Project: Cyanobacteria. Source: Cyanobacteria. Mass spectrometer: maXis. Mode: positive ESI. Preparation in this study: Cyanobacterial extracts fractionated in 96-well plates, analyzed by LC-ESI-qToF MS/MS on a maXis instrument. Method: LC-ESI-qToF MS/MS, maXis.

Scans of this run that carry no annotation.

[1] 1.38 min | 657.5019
249.9677 58
275.2369 36
301.2798 37
312.1911 38
386.2561 41
401.2593 45
401.3966 37
408.4422 49
411.3640 49
427.3709 38
432.0129 37
463.7971 38
481.5110 32
500.4519 48
524.3538 43
535.3687 37
537.2079 38
541.0394 41
545.3493 40
590.5699 46
652.3790 45
654.6127 44
655.5654 100
655.7106 41
657.4976 46

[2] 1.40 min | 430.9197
50.0368 7
71.0051 7
133.0170 6
137.0859 8
138.9426 5
158.9970 16
168.2125 6
171.0487 5
226.9983 100
228.0032 13
229.0075 6
234.1601 6
295.0042 5
304.0124 6
318.2453 6
320.9356 6
365.3326 6
371.2358 5
390.2257 7
409.2839 7
410.4164 5
411.4170 9
428.4337 6
429.4056 7

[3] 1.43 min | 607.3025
158.9913 34
200.9040 28
261.1174 30
301.2722 43
306.9560 55
320.9289 31
390.9147 28
394.3936 28
401.9921 34
435.3136 28
448.3382 34
450.3298 47
487.3462 32
500.3196 31
502.9857 28
508.3929 28
516.9698 32
533.3732 100
534.3868 47
535.3818 42
536.3494 41
536.3873 54
549.9484 47
550.3673 51
567.0286 28
584.8416 30
605.4261 48
605.5381 68

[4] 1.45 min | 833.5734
106.9957 32
227.0488 100
232.9905 26
234.2533 29
305.2838 26
331.3774 27
343.2893 26
352.4267 24
369.3620 25
369.4450 34
437.3717 25
494.7787 48
504.3223 24
522.8329 30
523.8555 42
530.4984 28
586.6005 34
654.5004 26
671.0902 26
684.7793 32
701.5405 26
703.1683 40
736.8431 29
767.7047 26
771.1793 47
829.8701 38
830.8606 60
831.8741 40

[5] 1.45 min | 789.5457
157.1587 13
217.2577 14
227.0445 21
231.0377 17
243.0280 20
318.0442 16
355.3328 14
470.3691 13
486.2865 14
494.7790 100
495.7809 34
496.7819 17
501.3671 13
511.5638 15
522.8300 16
560.5135 15
564.2289 16
624.5876 15
627.2273 14
642.5411 14
653.3936 14
653.7407 15
663.4948 14
691.4951 13
697.6703 14
721.8250 23
779.5712 14
787.1516 13

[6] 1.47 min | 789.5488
91.0572 16
227.0466 28
275.3163 17
301.3417 22
363.3025 16
379.0774 15
389.3981 15
454.0630 15
461.3032 18
463.4007 16
484.5583 15
486.5499 15
494.7759 100
495.7813 28
499.1141 19
515.1000 15
517.1057 16
522.8141 28
523.8474 15
624.8514 17
653.3910 33
653.7583 29
655.7661 18
658.7727 17
709.3713 15
718.8246 15
786.7869 19
787.7613 20

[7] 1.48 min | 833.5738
227.0502 76
243.0268 51
277.0466 36
299.2064 47
339.3467 33
363.0868 56
374.2704 34
436.4420 49
437.3616 59
453.5202 35
469.5319 40
494.7789 67
495.7725 44
522.8206 100
561.4141 34
567.1168 64
580.5026 38
584.5386 35
586.7210 43
627.6612 34
635.1525 43
645.9671 35
661.7319 36
703.7305 34
721.0146 34
829.8554 59
830.8580 45
831.8753 49

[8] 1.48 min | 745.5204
159.0285 54
199.0524 57
227.0454 67
284.2803 56
304.1301 54
335.3028 54
401.9147 57
446.4276 64
459.3598 74
460.9868 56
472.3140 70
473.0065 67
494.7759 79
496.7952 60
508.7895 100
539.5697 54
543.6885 54
569.1479 61
578.4947 59
583.5331 61
608.9108 56
609.4562 66
613.7359 63
632.6536 56
701.6882 63
709.6929 60
724.6970 63
743.1249 59

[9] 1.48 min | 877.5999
159.0297 30
171.1715 26
183.1115 28
227.0476 100
229.0690 30
247.1594 26
315.2421 32
337.0732 30
353.4103 29
431.0976 32
437.3681 35
490.5247 29
494.7766 48
497.5498 26
515.0955 34
520.8223 33
522.8234 94
523.8244 55
583.4939 32
635.1512 26
731.7453 32
809.7272 45
829.8511 36
834.6540 38
869.6052 34
873.9549 26
875.8943 41
875.9387 69

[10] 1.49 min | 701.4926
91.0135 17
159.0319 24
227.0482 100
278.0648 16
301.3521 18
359.2613 20
363.0792 34
375.4306 20
393.4114 20
431.0950 51
432.0970 27
437.3783 20
454.3855 22
482.3435 18
499.1270 44
520.6224 15
562.0935 18
562.4711 17
563.4962 17
581.5632 22
633.7072 18
634.7049 29
654.7958 16
656.7739 20
678.1689 16
697.1499 18
698.8401 20
699.5804 17

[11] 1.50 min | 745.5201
138.1103 17
227.0457 41
229.0810 20
237.2119 21
268.2568 19
287.1201 21
295.0644 21
307.2521 17
363.0861 19
375.3841 21
391.2504 21
397.4372 22
437.3668 19
473.1029 21
484.5581 19
489.4742 19
494.7737 100
508.7937 17
510.3486 17
522.8130 24
575.9786 19
653.6957 20
680.5607 21
697.5701 28
709.6949 18
710.7078 20
727.8352 18
742.7854 23

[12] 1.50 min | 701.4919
159.0316 55
227.0468 100
229.0594 19
243.2906 19
272.9068 18
274.3426 18
301.3477 21
322.3687 19
339.1962 21
347.4142 16
363.0834 37
377.0097 16
393.2770 18
405.3542 19
431.1011 96
447.0568 19
494.7884 18
499.1233 38
529.9114 18
562.4850 22
567.1335 17
619.5477 21
633.7103 18
634.4120 17
634.5023 18
635.1385 18
689.7265 20
699.0536 18

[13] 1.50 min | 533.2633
176.1400 46
228.0547 36
259.0127 34
295.0575 43
316.3670 45
350.8810 44
399.1933 37
418.4199 36
419.3244 39
431.4034 34
433.4070 39
434.4283 47
447.4375 50
457.4841 40
462.4838 41
469.4799 35
471.4878 55
474.4494 89
490.0117 37
505.4576 100
506.4435 64
507.5052 47
508.5019 34
515.4477 35
518.4640 40
530.6288 44
531.6098 89
531.7524 35

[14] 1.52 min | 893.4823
109.1223 14
226.9993 52
230.9877 18
242.9748 15
311.0914 17
346.9348 15
363.0059 14
387.1135 20
399.2820 14
419.2867 18
432.0173 20
443.0089 16
494.6737 37
522.7119 38
523.7162 21
546.0192 16
583.3718 100
584.3799 29
635.3379 17
755.5178 15
757.4280 20
769.5171 14
823.5571 15
823.6054 18
829.6694 20
872.6950 16
876.7572 18
891.6403 94

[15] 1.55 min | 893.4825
252.9755 20
270.9938 20
273.1477 25
308.8872 21
331.1874 28
494.5638 87
495.5653 25
517.9399 21
522.6074 35
524.1686 20
540.3035 21
560.2341 23
567.2090 21
583.2523 100
584.2488 42
637.2123 27
638.2300 21
639.2462 25
655.2878 20
667.1870 20
692.2700 22
763.4818 20
765.3603 21
777.9437 20
795.3957 27
847.4108 28
857.4522 21
891.4502 95

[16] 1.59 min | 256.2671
122.9371 2
134.9612 2
150.8929 2
152.9498 2
152.9673 2
154.9638 2
167.9348 2
180.9451 3
186.9618 2
198.9636 2
216.9601 2
237.2359 2
238.2455 2
256.2642 100

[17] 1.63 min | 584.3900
97.1078 10
106.9504 7
177.1150 7
226.9470 12
241.2385 7
242.9170 6
253.2680 8
276.1506 8
299.2509 7
315.9031 7
320.1838 11
362.9360 7
366.2682 9
378.2258 6
438.9413 7
444.9078 8
503.2898 8
507.0117 7
507.1416 7
508.5427 9
514.7855 7
530.5334 7
573.8913 9
581.2576 7
581.3884 7
581.9037 13
582.4217 13
584.3832 100

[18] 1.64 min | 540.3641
125.0848 29
146.1251 28
218.9569 37
226.9901 31
232.1660 33
264.9774 28
283.3324 30
284.8522 29
306.9468 32
340.0853 31
366.3307 39
385.3263 38
388.8509 29
404.9812 39
431.4089 27
450.4126 29
471.4019 27
484.3686 30
526.0624 35
529.4601 55
529.9653 52
535.4171 26
536.7075 42
537.3720 33
537.4326 26
537.7100 100
537.9756 27
538.4733 44

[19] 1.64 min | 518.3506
218.8686 53
221.9626 35
226.9883 46
249.9737 60
250.9944 36
315.9747 48
322.3042 35
375.2497 37
378.8248 48
385.3224 37
390.3989 59
393.0858 37
395.7937 34
405.9120 41
447.2793 34
449.0111 35
452.3071 40
474.2586 48
474.8136 38
507.4397 44
507.9277 37
512.9059 38
515.4738 100
515.5601 52
516.4462 57
516.4872 66

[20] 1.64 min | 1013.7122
168.9837 61
226.9872 90
235.0379 54
242.9637 57
251.1426 69
362.9819 96
385.2481 60
405.0142 67
424.2697 56
430.9911 82
440.9369 57
494.6622 89
495.1610 58
522.6940 100
523.6892 87
538.8585 57
545.5002 56
547.3334 60
624.9153 58
647.5076 57
750.2772 60
806.5869 56
825.1613 68
887.6898 58
897.4126 68
916.6497 56
1010.9395 63
1011.8483 69

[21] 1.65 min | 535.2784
144.0983 36
158.9912 28
226.9933 30
332.2280 25
357.3873 24
417.2836 28
417.7676 25
420.3032 28
433.3169 24
435.3354 39
437.3204 23
447.2958 65
451.8585 23
459.2721 26
465.2893 27
489.3095 24
496.9254 31
507.3651 43
508.3442 34
508.5964 23
509.3463 25
515.6730 31
520.3422 24
529.9547 27
532.3802 30
532.4727 70
533.3478 100
533.4513 43

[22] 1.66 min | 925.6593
156.1640 31
181.0125 29
226.9889 77
243.9828 29
294.9952 32
301.2639 27
345.0840 28
362.9850 33
430.9890 27
443.4012 31
459.2071 30
475.8845 34
505.9502 31
508.6671 30
513.8880 29
521.4071 30
522.6884 64
523.6792 46
651.9854 29
691.4946 31
711.4535 29
822.8397 40
908.6169 28
912.3738 33
920.7744 31
921.8716 51
922.1668 100
922.5933 38

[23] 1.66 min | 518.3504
115.9821 35
142.9653 100
226.9901 75
318.9673 41
374.0776 34
378.9828 34
381.2220 38
385.0168 35
395.2901 38
395.7928 91
423.2239 35
439.2155 36
453.2760 45
499.5101 39
500.9080 37
507.4422 37
507.9580 44
508.4381 73
515.4523 45
515.9513 74
516.4853 53
516.5448 29
516.5959 48

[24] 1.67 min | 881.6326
158.9899 25
226.9899 53
280.9846 18
339.2481 19
390.1503 19
444.9407 21
447.9774 32
448.2049 23
473.3173 19
494.6526 39
499.0044 20
499.9951 20
522.6862 100
523.7001 39
524.6924 19
569.3240 20
584.3593 21
585.3517 20
608.9913 25
645.5070 20
676.9214 20
732.1864 19
877.6359 36
877.8121 19
878.6177 39
878.7919 24
879.5986 34
879.7587 20

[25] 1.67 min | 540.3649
142.9635 24
177.1413 15
178.1450 24
243.1596 20
268.8915 24
323.3263 20
330.9044 19
337.0154 24
404.9778 15
420.3174 33
437.3278 19
438.1857 24
461.2097 22
467.8895 24
470.8910 20
507.0791 19
513.9872 22
536.6967 16
537.3658 38
537.7083 100
538.3752 18
538.4230 25
538.7039 17

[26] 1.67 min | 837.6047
106.0006 15
158.9909 40
226.9896 100
243.9673 12
249.0865 19
306.9322 12
356.2998 16
362.9903 18
363.1708 14
370.9389 15
423.4159 13
430.9533 13
430.9911 34
443.1665 21
522.6989 17
523.6807 18
555.3384 14
558.9843 13
566.9854 40
611.5570 26
634.3889 15
634.9741 23
702.9850 32
704.0007 16
706.3181 14
767.4931 30
772.0769 14
835.6102 13

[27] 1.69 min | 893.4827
226.9530 27
270.9874 40
286.9801 25
329.0223 15
337.1699 14
387.0310 15
457.1102 13
522.5930 14
583.2515 100
584.2510 15
585.2552 14
627.4553 25
655.2705 43
711.3314 14
726.3512 15
755.3576 19
765.3831 17
766.3931 22
767.3644 47
768.3687 12
795.3928 14
807.3860 15
847.4177 32
849.4229 13
875.4556 47
876.4508 43
877.4514 13
891.4515 17

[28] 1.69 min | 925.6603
158.9649 50
216.9262 37
226.9466 100
243.9189 37
269.2800 50
285.9993 43
289.0367 37
362.9242 37
377.2416 37
430.9201 37
453.2401 34
494.5592 55
509.2122 34
522.5981 49
523.6005 90
524.6306 35
532.2699 38
594.4287 38
614.9004 35
718.8190 52
793.6439 43
817.8066 41
877.4578 39
922.0082 51
922.4833 40
922.9943 45
923.4351 47
923.5101 39

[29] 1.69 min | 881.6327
158.9591 36
226.9508 56
329.0359 25
362.1794 29
362.9246 40
363.1801 22
377.0213 21
494.5679 39
495.5712 28
522.5934 61
523.5944 52
524.5997 40
542.2438 24
562.8802 23
571.3177 25
575.4393 22
579.8498 27
624.8557 22
631.3203 22
750.2494 23
769.1423 24
795.3662 36
806.0557 24
877.4691 45
878.4713 100
879.4603 27
879.4820 43
879.5670 30

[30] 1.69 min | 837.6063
134.0878 14
158.9627 14
225.0330 12
226.9491 100
271.0695 13
275.0887 15
333.2735 12
341.0431 11
362.9272 15
364.9290 16
417.0927 15
420.4447 11
430.9171 43
444.8554 12
495.5861 15
498.8870 12
556.7723 11
566.8847 25
592.7557 14
634.8657 12
635.9094 16
681.1505 13
701.8867 12
702.8585 22
770.8599 15
790.9100 13
819.4352 11
835.4235 22

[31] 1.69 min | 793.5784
133.9864 54
142.9340 41
158.9586 49
226.9519 100
252.8774 42
257.1140 39
268.9633 48
308.8943 52
335.1438 46
356.1856 43
369.0410 38
371.1738 56
385.8997 37
428.1440 46
430.9118 48
469.2605 37
494.5758 67
498.9168 41
502.2834 39
523.2396 46
549.4234 37
589.8499 49
658.2824 38
660.8071 38
711.8030 49
731.4246 44
789.5057 41
790.5091 64

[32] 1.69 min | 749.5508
226.9471 62
237.9871 31
242.2835 29
252.0204 37
259.1478 31
269.1722 50
270.9712 33
285.1316 28
340.9292 29
352.9102 43
355.1834 31
402.1565 28
495.5596 48
522.6013 46
613.0954 38
614.0272 31
615.5411 30
681.9402 29
706.9737 33
709.3792 100
710.3865 74
711.3781 44
712.3838 53
729.2999 29
745.5107 53
746.8359 65
746.9657 34
747.8452 71

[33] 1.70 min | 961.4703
148.9231 32
219.1218 11
226.9505 39
232.9477 33
233.9483 13
268.9307 13
286.9789 18
345.0212 100
346.0265 20
347.0143 11
385.0121 14
460.0664 11
495.5702 14
518.4157 12
522.5874 13
583.2499 41
623.2468 15
637.2213 12
767.3669 11
768.3441 13
807.3784 23
809.3874 12
893.4741 25
894.4512 12
899.5045 11
915.4431 77
916.4498 60
917.4462 33

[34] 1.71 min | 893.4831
185.0365 11
226.9491 29
270.9854 26
286.9818 16
329.0246 18
355.1826 13
523.5949 13
583.2503 100
584.2513 39
627.4539 21
637.2271 13
655.2732 31
711.3375 13
755.3448 12
765.3812 19
766.3958 19
767.3627 46
768.3714 27
769.3749 11
805.4094 11
807.3865 47
808.3907 24
809.3935 13
847.4259 36
848.4312 31
849.4194 13
875.4564 55
877.4603 15

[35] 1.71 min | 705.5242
144.0645 25
158.9609 54
210.0524 25
226.9499 100
228.9527 33
246.0971 19
294.9408 24
301.1729 23
306.8903 23
362.9274 78
364.2931 25
430.9131 93
431.9303 23
435.8434 21
495.5670 31
498.9072 25
550.2413 25
566.8862 33
567.8790 22
575.3737 26
582.9946 23
586.6960 21
602.4540 20
630.7266 21
637.3973 25
639.4340 21
702.4598 27
702.8745 21

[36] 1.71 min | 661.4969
138.0160 100
158.9667 79
201.2137 68
206.9142 70
211.0372 68
221.1481 68
266.0211 77
296.2246 91
320.8601 74
338.2195 79
339.2965 68
392.9310 70
421.2541 87
456.8414 81
458.8899 83
459.3249 85
488.2261 79
518.9698 70
522.3217 68
538.3034 68
560.2967 68
596.0470 77
627.1478 87
628.3945 72
640.4863 81
645.4170 74
648.4950 77
659.4354 91

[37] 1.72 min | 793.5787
170.9836 52
181.0191 39
185.0473 43
226.9445 100
243.9412 40
270.9980 38
284.3275 38
301.1780 40
317.9256 34
318.0703 46
322.3342 40
324.2560 47
360.2434 36
420.8865 34
443.2333 36
455.2642 38
497.2299 38
506.5534 39
508.5713 34
521.3290 42
522.8765 41
553.2474 40
592.8337 42
617.4907 39
642.5784 35
684.8867 34
755.0070 41
779.6342 62

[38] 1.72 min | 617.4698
140.9638 63
200.9484 51
226.9531 41
310.3238 46
335.2392 52
350.0042 41
362.9268 43
414.9542 41
420.2946 45
437.9693 45
471.2772 46
487.4832 41
496.2984 44
535.2784 48
584.3890 55
589.9498 44
595.3572 47
604.6740 40
614.3913 56
614.4828 51
614.5496 100
614.8820 49
615.4205 52
615.4724 47
615.5566 85
615.8575 33

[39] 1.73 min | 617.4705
158.9632 42
226.9499 100
336.2125 46
363.9128 39
379.9301 41
423.2166 40
431.1477 54
480.8302 42
533.0743 42
535.2915 51
536.2682 45
548.3281 41
559.4388 40
577.2508 43
584.7637 49
585.3702 57
587.2691 38
614.2004 35
614.3742 55
614.4406 37
614.5443 86
615.5400 39
615.6613 40

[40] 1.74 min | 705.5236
158.9644 22
159.9654 25
182.0164 19
226.9487 69
226.9841 24
242.9296 22
243.9315 22
289.1452 18
294.9410 19
362.9270 40
363.9265 28
377.2922 20
409.3493 22
430.9106 100
431.9175 30
432.9184 19
442.8892 24
471.3025 21
477.2842 18
493.8488 19
494.5877 24
498.9064 47
566.8833 43
569.2736 17
633.5632 19
662.5483 19
701.4624 16
703.5281 22

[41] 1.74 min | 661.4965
123.1186 64
158.9713 83
160.9487 55
216.9208 58
226.9451 100
238.9093 64
253.9010 70
287.0878 58
320.8608 52
321.1450 58
346.7829 56
397.4132 72
400.8408 51
442.8724 65
444.8600 67
482.8662 64
510.8623 55
525.4277 58
526.7607 58
537.0566 59
541.4382 54
566.8826 51
580.5311 52
590.4568 56
591.3373 61
592.8241 78
603.4502 56
656.3894 58

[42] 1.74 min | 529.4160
90.9782 32
158.9701 53
174.0288 25
216.9150 30
226.9542 100
275.8024 29
307.9577 26
361.1880 63
374.8798 27
411.0827 31
430.9205 26
465.2168 26
482.1972 26
505.2959 31
510.4485 27
513.5245 37
526.3243 41

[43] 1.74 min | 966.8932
494.5646 100
495.2960 10
495.5689 39
496.3015 6
496.5695 13
916.4543 4
917.4556 3
966.8794 5

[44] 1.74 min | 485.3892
141.1621 66
158.9651 49
187.9800 56
206.8939 52
217.0821 59
223.0283 55
226.9492 100
299.8561 49
346.7940 53
406.9280 59
441.2906 53
453.7872 56
482.2630 37
482.3852 49
482.5148 93
482.8224 52
483.2799 55
483.4016 60
483.4912 53
483.5257 55

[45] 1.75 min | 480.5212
164.9272 8
226.9514 5
234.0155 5
256.2642 9
257.2731 13
357.2234 5
413.2596 5
430.9783 5
477.2131 5
477.3625 7
478.3485 5
480.5148 100

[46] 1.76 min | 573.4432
142.9358 22
165.1342 30
176.9686 20
188.1054 23
196.0409 31
200.1262 25
210.1126 31
262.2684 25
369.1539 19
388.7672 26
430.9190 24
438.3584 21
458.3946 22
494.5703 23
495.2974 100
527.3544 24
531.5121 21
550.1937 22
569.8572 18
570.3615 44
571.2955 18
571.3514 25
571.4360 29
571.4879 18
571.7834 21

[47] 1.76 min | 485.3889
109.0968 75
226.9510 100
257.2578 85
280.8961 75
329.2455 92
383.3393 71
404.3149 79
482.5218 58
483.3428 77
483.5381 87

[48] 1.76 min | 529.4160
158.9633 47
177.9948 53
226.9528 100
228.9041 57
254.8754 62
282.3256 46
295.1289 49
327.9862 64
329.2599 55
332.1410 46
365.2161 68
397.2266 46
409.3088 51
430.9126 42
463.1840 47
467.3191 63
496.3374 58
526.3403 54
526.8289 53
527.3910 58

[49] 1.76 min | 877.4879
133.0871 26
217.1201 30
226.9506 98
242.9222 22
270.9840 22
299.0776 23
329.0309 44
391.2553 24
423.1346 21
430.9130 28
465.2191 37
495.2870 21
497.3045 45
553.2933 23
583.2488 100
584.2433 55
585.2679 54
586.2579 28
619.2156 37
621.2279 68
672.3074 27
739.3914 24
807.5089 26
823.4400 23
829.4967 23
840.4902 36
875.4498 73
875.5192 23

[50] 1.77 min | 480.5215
102.0868 34
118.0958 37
169.1793 47
228.2319 42
229.2355 30
256.2609 100
256.2978 37
257.2674 35
266.9662 33
312.3285 42
329.2455 32
401.2352 46
413.2628 47
441.3489 35
478.2367 30

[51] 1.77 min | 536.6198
142.9412 5
200.9523 6
226.9467 7
236.7453 5
254.1388 6
265.9525 6
270.3116 5
280.2693 10
284.3257 6
336.9268 4
362.9224 7
383.2691 6
402.7956 5
404.9114 5
408.9586 7
448.2203 5
462.2806 6
468.3336 5
471.7994 4
495.1409 6
495.2985 100
496.3010 41
497.3017 12
507.2740 5
533.2538 5
534.3569 5
534.5665 4
536.6121 64
